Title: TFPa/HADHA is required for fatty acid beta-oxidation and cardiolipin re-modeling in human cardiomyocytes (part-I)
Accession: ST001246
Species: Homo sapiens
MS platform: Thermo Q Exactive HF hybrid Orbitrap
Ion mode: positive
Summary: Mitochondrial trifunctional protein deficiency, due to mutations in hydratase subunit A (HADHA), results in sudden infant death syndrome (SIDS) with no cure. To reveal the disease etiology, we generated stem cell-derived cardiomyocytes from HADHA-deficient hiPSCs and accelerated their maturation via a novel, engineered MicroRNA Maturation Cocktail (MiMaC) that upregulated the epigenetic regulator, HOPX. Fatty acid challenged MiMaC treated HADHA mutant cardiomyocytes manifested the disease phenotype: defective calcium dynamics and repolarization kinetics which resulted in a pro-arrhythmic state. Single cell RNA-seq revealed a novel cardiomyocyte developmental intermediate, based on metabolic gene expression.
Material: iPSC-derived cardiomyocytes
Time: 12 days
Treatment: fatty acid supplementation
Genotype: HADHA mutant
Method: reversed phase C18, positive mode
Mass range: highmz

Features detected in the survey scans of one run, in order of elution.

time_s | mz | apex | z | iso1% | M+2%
433 | 1258.0410 | 6.8e4 | 2 | 158 | -
433 | 1617.2664 | 6.7e4 | 1 | 106 | 100
433 | 1659.3827 | 6.0e4 | 1 | 133 | 75
433 | 1269.9659 | 5.7e4 | 2 | 111 | -
433 | 1573.3005 | 5.5e4 | 1 | 95 | -
433 | 1375.4608 | 5.5e4 | - | - | -
433 | 1468.2431 | 5.4e4 | 1 | 88 | 41
433 | 1273.0156 | 5.3e4 | - | - | -
433 | 1234.0401 | 5.3e4 | 2 | 133 | -
433 | 1738.3612 | 5.2e4 | 1 | 79 | -
433 | 1257.9602 | 4.5e4 | 2 | 81 | -
433 | 1227.4768 | 4.4e4 | 2 | 131 | -
433 | 1245.0324 | 5.9e5 | 2 | 166 | -
433 | 1275.0139 | 5.5e5 | 1 | 46 | 10
433 | 1275.5144 | 4.1e5 | 1 | 32 | -
433 | 1274.0119 | 3.2e5 | - | - | -
433 | 1652.8832 | 1.7e5 | 1 | 81 | 22
433 | 1302.9925 | 1.5e5 | 2 | 154 | -
433 | 1287.5220 | 1.5e5 | 2 | 122 | -
433 | 1333.4720 | 1.3e5 | 2 | 96 | -
433 | 1599.3156 | 1.1e5 | 1 | 79 | -
433 | 1622.3054 | 1.1e5 | 1 | 81 | -
433 | 1681.8617 | 1.1e5 | 2 | 181 | -
433 | 1345.9827 | 7.8e4 | 1 | 106 | 52
433 | 1271.5045 | 7.3e4 | 2 | 96 | -
433 | 1334.9771 | 6.5e4 | - | - | -
433 | 1347.4846 | 6.4e4 | - | - | -
433 | 1280.0256 | 6.2e4 | - | - | -
433 | 1362.9521 | 5.7e4 | - | - | -
433 | 1710.8438 | 5.2e4 | 1 | 118 | -
433 | 1635.8337 | 4.7e4 | 2 | 132 | -
433 | 1360.9508 | 4.5e4 | 2 | 112 | -
433 | 1228.9843 | 4.5e4 | 2 | 102 | -
433 | 1338.9866 | 4.5e4 | - | - | -
433 | 1649.8476 | 4.5e4 | 2 | 173 | -
433 | 1242.5233 | 4.5e4 | 1 | 49 | -
433 | 1695.3728 | 4.3e4 | 1 | 84 | 56
434 | 1274.5135 | 5.7e5 | - | - | -
434 | 1621.2995 | 1.3e5 | - | - | -
434 | 1316.5007 | 1.1e5 | - | - | -
434 | 1279.5299 | 9.7e4 | - | - | -
434 | 1334.4750 | 9.6e4 | - | - | -
434 | 1346.4824 | 9.4e4 | - | - | -
434 | 1331.9698 | 8.7e4 | 2 | 132 | -
434 | 1643.2828 | 7.8e4 | - | - | -
434 | 1648.3342 | 7.7e4 | - | - | -
434 | 1362.4517 | 7.7e4 | 1 | 83 | 48
434 | 1247.5411 | 7.5e4 | - | - | -
434 | 1648.8431 | 6.8e4 | - | - | -
434 | 1598.2951 | 6.6e4 | - | - | -
434 | 1634.4181 | 6.1e4 | - | - | -
434 | 1228.4811 | 6.1e4 | 1 | 75 | -
434 | 1272.5097 | 5.9e4 | 1 | 57 | -
434 | 1240.4846 | 5.8e4 | 1 | 118 | -
434 | 1641.8923 | 5.7e4 | 1 | 74 | -
434 | 1601.3219 | 5.7e4 | - | - | -
434 | 1308.5089 | 5.7e4 | - | - | -
434 | 1740.3332 | 5.3e4 | - | - | -
434 | 1575.3054 | 5.2e4 | - | - | -
434 | 1466.2300 | 5.2e4 | 1 | 103 | -
434 | 1712.8501 | 5.1e4 | - | - | -
434 | 1374.9611 | 5.0e4 | 1 | 84 | -
434 | 1769.3042 | 4.9e4 | 1 | 112 | 75
434 | 1363.9566 | 4.7e4 | - | - | -
434 | 1536.2712 | 4.4e4 | - | - | -
434 | 1510.2557 | 4.9e5 | 1 | 106 | 53
435 | 1484.2402 | 3.7e5 | 1 | 103 | 50
436 | 1342.1182 | 1.2e5 | 1 | 90 | 43
436 | 1317.1040 | 1.2e5 | 1 | 45 | -
437 | 1316.1025 | 1.3e5 | - | - | -
440 | 1266.0838 | 5.0e4 | - | - | -
441 | 1201.0785 | 1.7e5 | - | - | -
442 | 1342.0159 | 1.1e5 | - | - | -
442 | 1390.9466 | 9.2e4 | - | - | -
442 | 1202.0775 | 7.8e4 | 1 | 34 | -
442 | 1451.1432 | 6.1e4 | 1 | 100 | 56
443 | 1391.9431 | 1.4e5 | 1 | 63 | 62
443 | 1211.1140 | 1.3e5 | 1 | 82 | 46
443 | 1232.0333 | 5.9e4 | 1 | 75 | -
443 | 1331.9838 | 3.2e5 | 1 | 81 | 103
443 | 1268.0046 | 7.1e4 | 1 | 97 | 68
443 | 1325.9608 | 6.0e4 | 1 | 85 | 107
443 | 1216.2794 | 4.8e4 | - | - | -
443 | 1352.0483 | 4.7e4 | 1 | 111 | 37
443 | 1284.0525 | 2.0e5 | 1 | 82 | 40
443 | 1389.9436 | 1.2e5 | - | - | -
443 | 1343.0191 | 1.0e5 | 1 | 81 | 45
443 | 1416.9590 | 6.4e4 | 1 | 78 | 73
443 | 1337.9944 | 5.3e4 | - | - | -
443 | 1399.9669 | 5.3e4 | 1 | 69 | -
443 | 1449.8997 | 4.7e4 | - | - | -
443 | 1385.9300 | 4.6e4 | - | - | -
443 | 1361.9982 | 4.4e4 | 1 | 49 | -
444 | 1359.0015 | 1.1e5 | 1 | 76 | -
445 | 1361.0067 | 5.5e4 | - | - | -
445 | 1300.0310 | 9.2e4 | 1 | 104 | 89
445 | 1217.1940 | 7.6e4 | 1 | 40 | -
445 | 1357.9995 | 6.8e4 | - | - | -
445 | 1367.9142 | 4.6e4 | 1 | 82 | 36
445 | 1226.0854 | 6.5e4 | 1 | 69 | 31
